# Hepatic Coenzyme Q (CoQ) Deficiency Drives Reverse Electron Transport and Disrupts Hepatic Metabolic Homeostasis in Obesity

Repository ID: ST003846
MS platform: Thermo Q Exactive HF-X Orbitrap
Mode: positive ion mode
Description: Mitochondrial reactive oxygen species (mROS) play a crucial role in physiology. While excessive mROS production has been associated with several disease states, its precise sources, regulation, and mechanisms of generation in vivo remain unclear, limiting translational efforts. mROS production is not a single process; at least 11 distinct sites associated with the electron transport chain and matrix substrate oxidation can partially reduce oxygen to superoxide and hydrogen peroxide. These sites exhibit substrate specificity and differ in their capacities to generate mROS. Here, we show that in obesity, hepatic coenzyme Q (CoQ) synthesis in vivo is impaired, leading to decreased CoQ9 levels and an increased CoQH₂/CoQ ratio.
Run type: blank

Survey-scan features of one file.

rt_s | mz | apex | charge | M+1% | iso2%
384 | 464.883 | 1.2e4 | - | - | -
384 | 144.919 | 1.1e4 | - | - | -
386 | 192.888 | 4.1e4 | - | - | -
386 | 410.852 | 3.0e4 | - | - | -
386 | 140.033 | 2.5e4 | - | - | -
386 | 196.918 | 1.9e4 | - | - | -
386 | 516.816 | 1.9e4 | - | - | -
386 | 374.939 | 1.5e4 | - | - | -
386 | 420.949 | 1.3e4 | - | - | -
386 | 158.166 | 1.2e4 | - | - | -
386 | 239.978 | 1.1e4 | - | - | -
387 | 492.855 | 2.5e4 | - | - | -
387 | 449.338 | 1.6e4 | - | - | -
387 | 261.905 | 1.3e4 | - | - | -
387 | 183.035 | 1.0e4 | - | - | -
388 | 510.800 | 1.9e4 | - | - | -
388 | 138.993 | 1.3e4 | - | - | -
389 | 145.015 | 2.5e4 | - | - | -
389 | 326.844 | 2.2e4 | - | - | -
389 | 106.958 | 2.0e4 | - | - | -
389 | 394.887 | 1.9e4 | - | - | -
389 | 480.904 | 1.5e4 | - | - | -
389 | 140.964 | 1.3e4 | - | - | -
389 | 301.950 | 1.2e4 | - | - | -
389 | 532.847 | 1.2e4 | - | - | -
389 | 114.114 | 9.7e3 | - | - | -
391 | 238.915 | 3.7e4 | - | - | -
391 | 220.895 | 3.6e4 | - | - | -
391 | 147.978 | 3.4e4 | - | - | -
391 | 145.014 | 2.7e4 | - | - | -
391 | 202.028 | 1.6e4 | - | - | -
391 | 147.013 | 1.3e4 | - | - | -
392 | 222.893 | 3.1e4 | - | - | -
392 | 428.862 | 1.4e4 | - | - | -
392 | 158.097 | 1.1e4 | - | - | -
392 | 326.878 | 1.0e4 | - | - | -
394 | 392.907 | 3.9e4 | - | - | -
394 | 540.777 | 1.6e4 | - | - | -
394 | 409.184 | 1.4e4 | - | - | -
394 | 146.948 | 1.2e4 | - | - | -
395 | 172.989 | 2.2e4 | - | - | -
395 | 434.813 | 2.1e4 | - | - | -
395 | 221.163 | 1.4e4 | - | - | -
395 | 466.981 | 1.2e4 | - | - | -
396 | 490.804 | 2.4e4 | - | - | -
396 | 144.951 | 2.0e4 | - | - | -
396 | 208.181 | 1.4e4 | - | - | -
396 | 284.868 | 1.3e4 | - | - | -
396 | 199.993 | 1.0e4 | - | - | -
398 | 474.806 | 1.9e4 | - | - | -
398 | 526.936 | 1.7e4 | - | - | -
398 | 115.089 | 1.5e4 | - | - | -
398 | 260.907 | 1.5e4 | - | - | -
398 | 234.913 | 1.0e4 | - | - | -
399 | 316.212 | 1.6e4 | - | - | -
399 | 371.197 | 1.1e4 | - | - | -
400 | 456.861 | 2.2e4 | - | - | -
402 | 316.921 | 3.3e4 | - | - | -
402 | 189.010 | 2.8e4 | - | - | -
402 | 215.126 | 2.5e4 | - | - | -
402 | 425.288 | 1.8e4 | - | - | -
402 | 170.097 | 1.5e4 | - | - | -
402 | 94.066 | 1.3e4 | - | - | -
402 | 168.063 | 1.2e4 | - | - | -
402 | 206.165 | 1.2e4 | - | - | -
402 | 564.831 | 9.2e3 | - | - | -
403 | 432.900 | 1.7e4 | - | - | -
403 | 130.098 | 1.4e4 | - | - | -
403 | 302.197 | 1.2e4 | - | - | -
403 | 299.183 | 1.2e4 | - | - | -
404 | 261.110 | 3.0e4 | - | - | -
404 | 138.055 | 1.4e4 | - | - | -
404 | 546.794 | 1.3e4 | - | - | -
404 | 498.872 | 1.2e4 | - | - | -
404 | 81.045 | 1.0e4 | - | - | -
404 | 257.073 | 1.0e4 | - | - | -
406 | 440.830 | 3.8e4 | - | - | -
406 | 174.128 | 2.2e4 | - | - | -
406 | 141.066 | 2.1e4 | - | - | -
406 | 261.077 | 1.5e4 | - | - | -
406 | 570.848 | 1.5e4 | - | - | -
406 | 287.092 | 1.3e4 | - | - | -
406 | 158.165 | 1.3e4 | - | - | -
406 | 144.919 | 8.8e3 | - | - | -
407 | 239.002 | 3.8e4 | - | - | -
407 | 416.869 | 3.7e4 | - | - | -
407 | 351.100 | 2.8e4 | - | - | -
407 | 324.147 | 1.4e4 | - | - | -
407 | 317.115 | 1.3e4 | - | - | -
407 | 493.812 | 1.2e4 | - | - | -
407 | 76.076 | 1.2e4 | - | - | -
407 | 235.100 | 1.1e4 | - | - | -
407 | 272.186 | 1.1e4 | - | - | -
407 | 315.087 | 9.7e3 | - | - | -
408 | 337.143 | 1.8e4 | - | - | -
408 | 233.202 | 1.3e4 | - | - | -
408 | 95.061 | 1.2e4 | - | - | -
408 | 524.812 | 1.0e4 | - | - | -
410 | 250.892 | 2.5e4 | - | - | -
410 | 224.095 | 1.6e4 | - | - | -
